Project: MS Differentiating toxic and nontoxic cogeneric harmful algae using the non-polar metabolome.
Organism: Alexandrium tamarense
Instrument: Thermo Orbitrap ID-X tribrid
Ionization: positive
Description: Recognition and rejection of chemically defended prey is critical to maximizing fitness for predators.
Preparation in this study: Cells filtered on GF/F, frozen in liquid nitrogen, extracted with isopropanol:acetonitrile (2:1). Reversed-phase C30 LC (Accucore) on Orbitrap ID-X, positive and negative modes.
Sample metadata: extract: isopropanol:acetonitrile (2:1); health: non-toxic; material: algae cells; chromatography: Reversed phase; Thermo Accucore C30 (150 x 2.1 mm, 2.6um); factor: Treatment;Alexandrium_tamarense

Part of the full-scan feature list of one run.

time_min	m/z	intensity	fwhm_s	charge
2.48	665.418	3.6e5	6	-
2.48	868.630	3.1e5	2	1
2.48	918.630	3.0e5	3	1
2.49	664.478	2.8e6	3	1
2.49	409.452	2.2e6	3	1
2.49	902.395	8.8e5	3	1
2.49	930.426	4.6e5	3	1
2.49	972.473	4.2e5	3	-
2.49	986.489	4.2e5	3	-
2.49	704.510	4.0e5	3	1
2.49	660.462	3.7e5	8	1
2.49	471.452	3.7e5	7	-
2.49	397.415	3.4e5	4	-
2.49	684.526	3.2e5	4	-
2.49	746.557	3.0e5	4	-
2.50	554.463	2.8e6	4	1
2.50	844.437	8.3e5	3	1
2.50	450.379	6.5e5	4	1
2.50	688.494	6.1e5	5	1
2.50	816.599	4.9e5	6	1
2.50	715.460	4.7e5	3	1
2.50	713.462	4.2e5	3	1
2.50	640.500	4.0e5	5	1
2.50	455.334	3.0e5	3	-
2.51	886.583	3.1e6	5	1
2.51	764.487	3.0e6	3	1
2.51	384.347	8.5e5	13	-
2.51	790.574	7.3e5	9	-
2.51	862.604	7.2e5	7	-
2.51	844.594	6.1e5	4	1
2.51	566.463	5.1e5	3	1
2.51	760.536	4.0e5	4	1
2.51	786.552	2.4e6	8	1
2.51	652.500	1.0e6	3	1
2.51	430.364	5.9e5	6	1
2.51	749.439	3.9e5	3	1
2.51	861.566	3.3e5	4	-
2.52	756.541	1.8e6	3	1
2.52	473.431	1.2e6	8	1
2.52	244.191	6.4e5	4	-
2.52	784.476	5.5e5	4	1
2.52	487.447	5.0e5	7	1
2.52	762.552	3.6e5	4	1
2.52	515.392	3.2e5	3	-
2.53	964.651	2.0e6	3	1
2.53	854.614	1.1e6	3	1
2.53	868.570	4.9e5	8	-
2.53	780.541	3.9e5	4	1
2.53	596.473	3.6e5	6	1
2.53	752.510	3.2e5	3	1
2.54	950.635	4.7e5	5	1
2.54	860.625	4.6e5	3	-
2.55	466.410	2.7e6	3	1
2.55	728.510	1.6e6	4	1
2.55	962.648	1.2e6	3	1
2.55	802.510	5.0e5	4	-
2.55	471.366	4.8e5	4	1
2.55	494.442	3.3e5	2	-
2.56	714.446	2.4e6	3	1
2.56	312.326	2.1e6	4	1
2.56	522.436	8.7e5	3	1
2.56	608.473	8.6e5	3	1
2.56	917.591	7.8e5	4	1
2.56	934.617	7.1e5	4	1
2.56	552.447	3.7e5	4	1
2.57	422.384	1.5e6	3	1
2.57	882.609	6.6e5	4	1
2.57	628.472	5.5e5	3	1
2.57	386.327	4.1e5	3	1
2.57	891.559	3.7e5	3	1
2.57	934.553	3.7e5	3	1
2.57	841.579	3.4e5	5	1
2.57	622.489	3.3e5	3	1
2.57	881.648	3.1e5	4	1
2.58	804.562	2.9e6	9	1
2.58	830.578	2.4e6	4	1
2.58	802.477	1.4e6	3	1
2.58	405.357	6.8e5	3	-
2.58	834.610	6.6e5	4	1
2.58	922.553	4.9e5	4	1
2.58	863.615	4.8e5	3	1
2.58	427.339	4.8e5	3	1
2.58	1004.719	3.7e5	3	1
2.58	833.481	3.4e5	3	-
2.59	848.588	2.0e6	6	-
2.59	584.418	1.8e6	4	-
2.59	898.641	4.7e5	3	1
2.59	700.455	4.1e5	3	-
2.59	974.620	3.9e5	3	-
2.59	1030.646	3.6e5	3	1
2.60	974.583	1.3e6	3	1
2.60	1875.071	1.3e6	3	1
2.60	972.549	6.5e5	3	1
2.60	792.563	4.2e5	4	-
2.60	396.326	4.1e5	2	-
2.60	311.237	4.1e5	3	1
2.60	605.420	3.3e5	3	-
2.60	850.595	3.3e5	3	-
2.61	578.406	1.7e6	3	1
2.61	766.526	1.6e6	3	1
2.61	852.599	1.6e6	4	1
2.61	828.547	1.1e6	3	1
2.61	776.567	1.1e6	6	1
2.61	378.358	9.0e5	3	1
2.61	546.437	6.4e5	3	1
2.61	850.529	5.6e5	3	1
2.61	896.555	5.4e5	6	1
2.61	1880.026	5.2e5	3	1
2.61	802.547	3.7e5	5	-
2.61	564.447	3.7e5	4	1
2.61	1002.688	3.7e5	4	-
2.61	578.463	3.0e5	3	-
2.62	806.557	1.3e6	3	1
2.62	361.331	8.9e5	3	-
2.62	749.797	5.9e5	3	1
2.62	827.608	5.6e5	6	1
2.62	912.620	5.2e5	5	1
2.62	678.494	3.7e5	4	1
2.62	1019.495	3.5e5	4	-
2.62	703.508	3.4e5	2	2
2.62	683.449	3.3e5	3	-
2.63	436.342	1.9e6	3	-
2.63	455.334	1.6e6	3	1
2.63	654.515	6.8e5	3	1
2.63	612.504	3.7e5	3	-
2.63	780.599	3.4e5	2	-
2.63	767.508	3.4e5	3	-
2.63	681.495	3.4e5	2	2
2.63	415.342	3.2e5	2	-
2.63	855.594	3.1e5	4	-
2.63	363.335	3.1e6	2	1
2.63	413.266	1.6e6	3	1
2.63	478.389	1.2e6	4	-
2.63	478.410	1.2e6	3	1
2.63	385.390	1.1e6	4	1
2.63	753.612	1.1e6	2	1
2.63	848.513	8.6e5	3	1
2.63	414.442	8.2e5	2	-
2.63	643.436	7.8e5	3	1
2.63	386.411	6.5e5	2	-
2.63	786.594	5.6e5	3	1
2.63	492.405	5.6e5	4	1
2.63	826.531	5.4e5	3	1
2.63	450.379	4.6e5	3	-
2.63	399.406	3.6e5	4	-
2.63	871.589	3.3e5	3	-
2.63	941.525	3.3e5	2	-
2.64	936.569	3.0e6	3	1
2.64	703.680	2.9e6	2	1
2.64	877.543	1.6e6	3	1
2.64	744.541	1.5e6	3	1
2.64	704.510	1.5e6	3	1
2.64	806.533	1.4e6	3	1
2.64	826.604	1.1e6	4	-
2.64	1044.025	9.0e5	2	-
2.64	1878.090	8.8e5	2	-
2.64	342.350	6.2e5	4	-
2.64	284.295	5.5e5	3	-
2.64	912.605	4.0e5	3	-
2.64	968.682	3.9e5	9	-
2.64	842.563	3.7e5	2	-
2.65	789.636	9.8e5	4	1
2.65	822.529	7.5e5	6	-
2.65	746.484	4.5e5	3	-
2.65	343.263	4.0e5	4	-
2.65	882.549	3.3e5	6	-
2.65	1271.887	3.2e5	2	-
2.66	990.703	2.5e6	4	1
2.66	733.465	1.4e6	4	1
2.66	607.436	1.4e6	4	1
2.66	1879.603	1.2e6	3	1
2.66	868.570	1.1e6	4	-
2.66	1032.662	8.6e5	4	1
2.66	974.564	7.4e5	6	-
2.66	742.568	6.2e5	3	1
2.66	769.489	5.6e5	4	-
2.66	755.521	4.9e5	2	-
2.66	956.930	3.7e5	4	-
2.66	790.547	3.6e5	3	-
2.66	940.317	3.5e5	3	-
2.66	756.541	3.5e5	4	-
2.66	787.519	3.2e5	4	-
2.66	870.568	3.2e5	6	-
2.66	891.608	3.1e5	15	-
2.67	976.599	2.8e6	4	1
2.67	1018.646	1.2e6	4	1
2.67	333.242	8.4e5	4	-
2.67	173.448	7.6e5	6	-
2.67	931.542	6.7e5	2	1
2.67	853.579	5.8e5	3	-
2.67	885.569	4.0e5	4	-
2.68	922.560	5.0e5	9	1
2.68	1804.576	4.0e5	2	-
2.68	848.616	3.5e5	8	-
2.68	823.532	3.4e5	9	-
2.68	880.540	3.0e5	5	-
2.69	766.583	2.1e6	3	1
2.69	790.574	7.6e5	4	-
2.69	698.542	7.0e5	4	1
2.69	875.584	6.8e5	4	1
